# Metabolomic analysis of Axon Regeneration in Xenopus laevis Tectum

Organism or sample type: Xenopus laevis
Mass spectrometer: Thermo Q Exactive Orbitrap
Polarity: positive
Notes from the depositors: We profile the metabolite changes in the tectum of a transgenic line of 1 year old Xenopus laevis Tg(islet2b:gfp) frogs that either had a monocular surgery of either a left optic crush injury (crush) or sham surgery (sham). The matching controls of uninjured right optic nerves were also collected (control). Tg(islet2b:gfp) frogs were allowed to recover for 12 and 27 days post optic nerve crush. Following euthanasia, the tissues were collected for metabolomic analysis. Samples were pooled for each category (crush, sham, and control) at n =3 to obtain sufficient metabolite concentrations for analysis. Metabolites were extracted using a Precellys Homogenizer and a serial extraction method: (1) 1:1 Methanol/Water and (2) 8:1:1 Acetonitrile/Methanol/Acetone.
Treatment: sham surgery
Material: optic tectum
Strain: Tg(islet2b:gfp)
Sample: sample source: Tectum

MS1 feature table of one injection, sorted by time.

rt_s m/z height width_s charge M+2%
26 277.1131 1.2e6 4 - -
26 654.3957 1.2e6 4 1 37
26 522.3176 1.2e6 4 1 34
26 313.1974 1.2e6 4 1 -
26 409.1821 1.2e6 4 - -
26 155.1441 1.2e6 4 - -
26 81.0452 1.1e6 4 - -
26 270.2783 1.1e6 4 - -
26 326.3770 1.1e6 4 1 -
26 130.1588 1.1e6 4 - -
26 493.3120 1.1e6 4 1 -
26 95.0606 1.1e6 4 - -
26 509.2860 1.1e6 4 - -
26 233.0779 1.0e6 4 - -
26 641.3641 1.0e6 4 1 -
26 543.2469 1.0e6 4 1 31
26 195.1222 1.0e6 4 - -
26 312.2886 9.6e5 4 1 -
26 277.1040 9.6e5 4 - -
26 314.3041 9.5e5 4 - -
26 664.4611 9.3e5 4 1 -
26 444.3305 9.2e5 4 1 -
26 146.9799 9.2e5 4 - -
26 476.3052 9.0e5 4 1 -
26 453.2081 8.9e5 4 - -
26 90.9769 8.8e5 4 - -
26 173.0780 8.5e5 4 - -
26 240.1798 8.4e5 4 - -
26 675.3252 8.3e5 4 1 35
26 212.1486 8.2e5 4 - -
26 158.1536 8.2e5 4 - -
26 698.4222 8.1e5 4 1 39
26 242.2834 8.1e5 4 - -
26 123.0790 8.0e5 4 - -
26 537.3379 8.0e5 4 1 -
26 160.1328 8.0e5 5 - -
26 348.3250 7.8e5 4 - -
26 100.1123 7.8e5 4 - -
26 483.2469 7.6e5 4 - -
26 331.2079 7.4e5 4 - -
26 393.2081 7.4e5 4 - -
26 366.2909 7.4e5 4 - -
26 308.2421 7.4e5 4 - -
26 478.2916 7.3e5 4 1 35
26 340.3199 7.2e5 4 - -
26 205.1905 7.2e5 4 - -
26 685.3902 7.2e5 4 1 -
26 527.2730 7.2e5 4 1 20
26 328.2319 7.1e5 4 - -
26 141.1382 7.1e5 4 - -
26 449.2859 7.0e5 4 - -
26 127.1228 6.9e5 5 - -
26 255.1559 6.7e5 5 - -
26 121.9743 6.6e5 4 - -
26 302.2832 6.5e5 4 - -
26 368.4239 6.5e5 4 - -
26 182.1899 6.2e5 4 - -
26 129.1384 6.1e5 4 - -
26 497.2343 6.1e5 4 - -
26 202.1796 6.1e5 5 - -
26 437.2343 6.0e5 4 - -
26 172.1690 5.7e5 4 - -
26 338.2596 5.6e5 4 - -
26 251.1845 5.5e5 6 - -
26 312.3614 5.5e5 4 - -
26 368.3511 5.5e5 5 - -
26 186.1847 5.4e5 4 - -
26 520.3311 5.4e5 4 - -
26 719.3509 5.4e5 4 - -
26 188.1640 5.3e5 5 - -
26 472.3617 5.3e5 4 1 -
26 313.3202 5.2e5 5 - -
26 156.0417 5.1e5 4 - -
26 254.2833 5.1e5 4 - -
26 101.1075 5.0e5 4 - -
26 144.1379 4.9e5 5 - -
26 121.0162 4.9e5 4 - -
26 499.2205 4.9e5 4 - -
26 742.4478 4.9e5 4 1 30
26 280.2991 4.9e5 4 - -
26 140.0678 4.8e5 5 - -
26 108.0808 4.8e5 5 - -
26 371.0909 4.8e5 4 - -
26 330.3143 4.7e5 4 - -
26 174.1484 4.7e5 5 - -
26 114.1277 4.6e5 4 - -
26 228.2315 4.6e5 5 - -
26 81.9882 4.6e5 4 - -
26 200.2003 4.5e5 5 - -
26 581.3642 4.5e5 4 - -
26 372.2579 4.5e5 4 - -
26 94.0654 4.5e5 6 - -
26 272.2938 4.4e5 5 - -
26 239.1481 4.4e5 4 - -
26 270.3145 4.4e5 5 - -
26 425.2858 4.3e5 4 - -
26 465.2599 4.3e5 5 - -
26 148.0964 4.3e5 6 - -
26 516.3878 4.3e5 4 - -
26 240.9663 4.2e5 8 - -
26 242.2470 4.2e5 7 - -
26 763.3777 4.1e5 5 - -
26 150.1274 4.1e5 4 - -
26 356.3147 4.1e5 5 - -
26 541.2601 4.1e5 6 - -
26 571.2992 4.0e5 4 - -
26 405.2598 4.0e5 6 - -
26 87.0920 4.0e5 4 - -
26 258.2782 4.0e5 5 - -
26 506.3229 3.9e5 4 - -
26 117.1022 3.8e5 6 - -
26 729.4162 3.6e5 5 - -
26 615.3252 3.6e5 4 - -
26 122.0963 3.6e5 7 - -
26 169.1331 3.5e5 5 - -
26 400.3045 3.5e5 4 - -
26 181.1330 3.5e5 4 - -
26 120.0807 3.5e5 5 - -
26 708.4867 3.4e5 4 1 -
26 169.1694 3.4e5 5 - -
26 97.0762 3.4e5 4 - -
26 250.2005 3.3e5 5 - -
26 226.9507 3.3e5 6 - -
26 374.3406 3.3e5 4 - -
26 625.3899 3.3e5 6 - -
26 214.2159 3.2e5 5 - -
26 294.2783 3.2e5 5 - -
26 136.1118 3.2e5 4 - -
26 752.5126 3.2e5 5 - -
26 462.2964 3.2e5 6 - -
26 387.0859 3.2e5 4 - -
26 190.1068 3.2e5 6 - -
26 165.1382 3.1e5 6 - -
26 434.2653 3.1e5 4 - -
26 268.2109 3.1e5 4 - -
26 71.0820 3.1e5 4 - -
26 786.4740 3.1e5 4 1 -
26 155.1538 3.0e5 6 - -
26 439.2209 3.0e5 4 - -
26 481.2603 3.0e5 4 - -
26 106.0652 3.0e5 4 - -
26 148.1328 3.0e5 5 - -
26 183.1487 2.9e5 5 - -
26 564.3574 2.9e5 4 - -
26 495.0890 2.9e5 6 - -
26 336.2731 2.8e5 8 - -
26 71.0735 2.7e5 6 - -
26 299.3050 2.7e5 6 - -
26 158.9636 2.7e5 5 - -
26 342.1008 2.7e5 7 - -
26 206.1017 2.6e5 7 - -
26 85.0764 2.6e5 7 - -
26 550.3488 2.4e5 5 - -
26 807.4036 2.4e5 8 - -
26 416.2839 2.4e5 5 - -
26 126.1276 2.4e5 5 - -
26 391.1922 2.3e5 8 - -
26 172.1327 2.3e5 6 - -
26 485.2439 2.3e5 5 - -
26 210.1329 2.3e5 7 - -
26 659.3506 2.3e5 5 - -
26 525.2865 2.2e5 7 - -
26 721.3467 2.2e5 8 - -
26 208.1325 2.2e5 10 - -
26 340.3927 2.1e5 5 - -
26 326.2525 2.1e5 4 - -
26 222.1693 2.1e5 5 - -
26 703.3771 2.1e5 5 - -
26 389.2495 2.0e5 7 - -
26 179.0348 2.0e5 8 - -
26 158.1172 1.9e5 8 - -
26 316.3200 1.9e5 9 - -
26 91.0536 1.8e5 5 - -
26 106.0863 1.8e5 5 - -
26 115.1229 1.8e5 4 - -
26 82.0530 1.8e5 6 - -
26 196.1438 1.7e5 7 - -
26 354.2837 1.7e5 7 - -
26 97.0399 1.7e5 4 - -
26 276.2677 1.6e5 6 - -
26 560.4138 1.6e5 6 - -
26 114.0662 1.5e5 6 - -
26 669.4159 1.5e5 5 - -
26 556.4401 1.3e5 6 - -
26 608.3823 1.3e5 9 - -
26 108.0576 1.2e5 6 - -
33 88.1124 4.2e5 4 - -
36 261.1301 1.3e6 4 1 -
36 118.0862 1.2e6 4 - -
36 125.1072 1.2e6 4 1 -
36 344.2267 1.2e6 7 1 -
36 300.2006 1.2e6 6 1 -
36 353.1442 1.2e6 4 - -
36 116.1070 1.1e6 4 - -
36 388.2526 9.8e5 7 1 -
36 153.1382 9.7e5 4 1 -
36 365.1561 9.4e5 4 1 -
36 346.3093 9.3e5 4 1 -
36 144.9818 9.3e5 4 - -
36 324.1501 9.2e5 4 1 -
36 337.1453 8.8e5 4 1 -
36 342.3356 8.7e5 4 1 -
36 576.4086 8.6e5 7 1 -
36 296.2939 8.4e5 4 1 -
36 349.1821 8.3e5 4 1 -
36 228.2680 8.3e5 4 1 -
36 111.0917 8.1e5 7 - -
36 488.3564 7.8e5 7 - -
36 119.1179 7.2e5 4 - -
36 318.2781 6.9e5 6 1 -
36 326.3771 6.4e5 4 1 -
36 522.3176 6.4e5 7 1 23
36 553.3119 6.2e5 6 1 -
36 321.1299 6.2e5 6 - -
36 409.1821 6.1e5 4 - -
36 312.2887 6.1e5 4 1 -
36 215.1249 6.1e5 4 - -
36 313.1975 6.0e5 4 - -
36 631.2989 6.0e5 6 1 30
36 587.2729 6.0e5 6 1 -
36 132.0030 5.9e5 4 - -
36 597.3380 5.7e5 6 1 -
36 196.2055 5.6e5 4 - -
36 277.1041 5.5e5 5 - -
36 493.3120 5.5e5 4 1 -
36 155.1441 5.2e5 4 - -
36 208.1174 5.2e5 4 - -
36 270.2784 5.1e5 4 - -
36 277.1132 5.1e5 6 - -
36 393.2080 4.9e5 6 - -
36 453.2083 4.8e5 4 - -
36 641.3640 4.7e5 6 1 -
36 320.2882 4.7e5 4 1 -
36 698.4219 4.7e5 7 1 -
36 233.0779 4.7e5 4 - -
36 130.1588 4.6e5 4 - -
36 328.2317 4.6e5 6 1 -
36 543.2468 4.5e5 6 1 -
36 146.9800 4.5e5 4 - -
36 314.3043 4.4e5 5 1 -
36 195.1222 4.3e5 4 - -
36 331.2079 4.1e5 6 1 -
36 160.1328 4.0e5 4 - -
36 509.2859 3.9e5 6 1 -
36 242.2835 3.9e5 4 - -
36 302.2834 3.8e5 4 - -
36 182.1899 3.8e5 4 - -
36 212.1487 3.7e5 4 - -
36 348.3250 3.7e5 4 1 -
36 158.1536 3.7e5 4 - -
36 449.2860 3.7e5 4 - -
36 340.3199 3.7e5 4 - -
36 527.2728 3.6e5 7 1 37
36 719.3512 3.5e5 6 1 -
36 368.4240 3.4e5 4 1 -
36 478.2914 3.3e5 7 - -
36 308.2421 3.2e5 7 - -
36 129.1384 3.2e5 4 - -
36 685.3900 3.2e5 6 1 -
36 240.1797 3.2e5 6 - -
36 330.3145 3.1e5 5 1 -
36 121.9743 3.1e5 4 - -
36 270.3146 3.0e5 4 - -
36 141.1382 3.0e5 6 - -
36 255.1559 3.0e5 4 - -
36 437.2343 2.9e5 4 - -
36 228.2316 2.9e5 4 - -
36 280.2991 2.9e5 4 - -
36 172.1691 2.9e5 5 - -
36 186.1848 2.8e5 4 - -
36 320.2937 2.8e5 4 - -
36 497.2342 2.8e5 8 - -
36 202.1796 2.8e5 5 - -
36 188.1640 2.8e5 5 - -
36 173.0780 2.7e5 4 - -
36 371.0911 2.7e5 4 - -
36 611.3727 2.7e5 7 - -
36 465.2600 2.7e5 4 - -
36 372.2579 2.6e5 6 - -
36 91.0544 2.6e5 4 - -
36 251.1846 2.6e5 5 - -
36 338.2598 2.6e5 5 - -
36 150.1274 2.6e5 4 - -
36 127.1228 2.6e5 4 - -
36 254.2835 2.5e5 5 - -
36 214.2160 2.5e5 4 - -
36 200.2004 2.4e5 5 - -
36 90.9770 2.4e5 4 - -
36 581.3640 2.4e5 8 1 -
36 499.2205 2.3e5 6 - -
36 405.2598 2.3e5 5 - -
36 356.3148 2.2e5 5 - -
36 122.0963 2.2e5 4 - -
36 368.3511 2.1e5 4 - -
36 655.3988 2.1e5 7 - -
36 374.3404 2.1e5 9 - -
36 763.3775 2.1e5 4 - -
36 114.1277 2.1e5 6 - -
36 571.2985 2.1e5 7 - -
36 116.1434 2.0e5 5 - -
36 239.1482 2.0e5 4 - -
36 144.1380 2.0e5 5 - -
36 665.4640 2.0e5 7 - -
36 205.1905 2.0e5 4 - -
36 313.3202 2.0e5 8 - -
36 155.1539 2.0e5 5 - -
36 169.1695 1.9e5 5 - -
36 312.3615 1.9e5 4 - -
36 140.0679 1.9e5 5 - -
36 145.1332 1.9e5 6 - -
36 148.1329 1.8e5 6 - -
36 193.1808 1.8e5 8 - -
36 156.0417 1.8e5 9 - -
36 174.1485 1.8e5 5 - -
36 272.2938 1.8e5 4 - -
36 240.9664 1.7e5 5 - -
36 296.2423 1.7e5 8 - -
36 242.2471 1.7e5 5 - -
36 250.2006 1.7e5 4 - -
36 294.2785 1.7e5 5 - -
36 615.3246 1.7e5 7 - -
36 677.3218 1.7e5 9 - -
36 165.1382 1.7e5 5 - -
36 71.0820 1.7e5 7 - -
36 258.2782 1.7e5 8 - -
36 387.0858 1.7e5 10 - -
36 425.2858 1.7e5 4 - -
36 434.2652 1.6e5 8 - -
36 268.2109 1.6e5 9 - -
36 120.0807 1.6e5 5 - -
36 428.3357 1.6e5 8 - -
36 676.3287 1.6e5 4 - -
36 172.9793 1.6e5 5 - -
36 400.3043 1.5e5 7 - -
36 141.1019 1.5e5 5 - -
36 183.1487 1.5e5 9 - -
36 126.1276 1.5e5 5 - -
36 128.1432 1.5e5 5 - -
36 481.2602 1.5e5 7 - -
36 137.0455 1.5e5 4 - -
36 439.2206 1.5e5 8 - -
36 226.9509 1.5e5 5 - -
36 285.2894 1.5e5 5 - -
36 786.4734 1.5e5 7 - -
36 541.2605 1.4e5 5 - -
36 495.0888 1.4e5 5 - -
36 271.2736 1.4e5 5 - -
36 181.1331 1.3e5 5 - -
36 316.3202 1.3e5 5 - -
36 709.4907 1.3e5 4 - -
36 280.1901 1.3e5 6 - -
36 625.3896 1.3e5 7 - -
36 336.2731 1.3e5 9 - -
36 134.0961 1.2e5 7 - -
36 148.0964 1.2e5 5 - -
36 342.1008 1.2e5 6 - -
36 462.2965 1.2e5 4 - -
36 276.2680 1.2e5 5 - -
36 136.1118 1.2e5 5 - -
39 566.3435 8.4e5 7 1 33
39 532.3825 8.1e5 7 1 -
39 87.0920 7.5e5 4 - -
39 610.3695 7.4e5 7 - -
39 432.2788 7.0e5 7 - -
39 620.4346 6.2e5 6 1 -
39 654.3956 5.1e5 7 - -
39 284.2058 4.7e5 7 - -
39 476.3050 4.4e5 6 1 -
39 121.0161 4.3e5 4 - -
39 444.3303 4.3e5 6 - -
39 95.0606 4.2e5 4 - -
39 664.4609 3.9e5 6 - -
39 675.3250 3.4e5 7 - -
39 483.2467 3.4e5 7 - -
39 537.3380 3.4e5 6 - -
39 69.0452 3.1e5 5 - -
39 708.4867 3.0e5 6 - -
39 319.2944 2.8e5 7 - -
39 354.1474 2.8e5 7 - -
39 366.2909 2.7e5 7 1 43
39 115.1229 2.5e5 4 - -
39 472.3617 2.5e5 6 - -
39 742.4477 2.4e5 6 1 -
39 516.3874 2.2e5 4 - -
39 612.3662 2.2e5 7 - -
39 589.2697 2.1e5 9 - -
39 729.4163 2.0e5 8 - -
39 489.3598 2.0e5 7 - -
39 123.0789 2.0e5 4 - -
39 506.3226 1.9e5 6 - -
39 81.0451 1.9e5 4 - -
39 101.1075 1.8e5 6 - -
39 656.3919 1.6e5 7 - -
39 752.5128 1.6e5 6 - -
39 789.4598 1.5e5 5 - -
39 560.4131 1.4e5 4 1 -
39 108.0809 1.4e5 8 - -
39 545.2435 1.3e5 9 - -
39 807.4029 1.3e5 10 - -
39 564.3569 1.2e5 7 - -
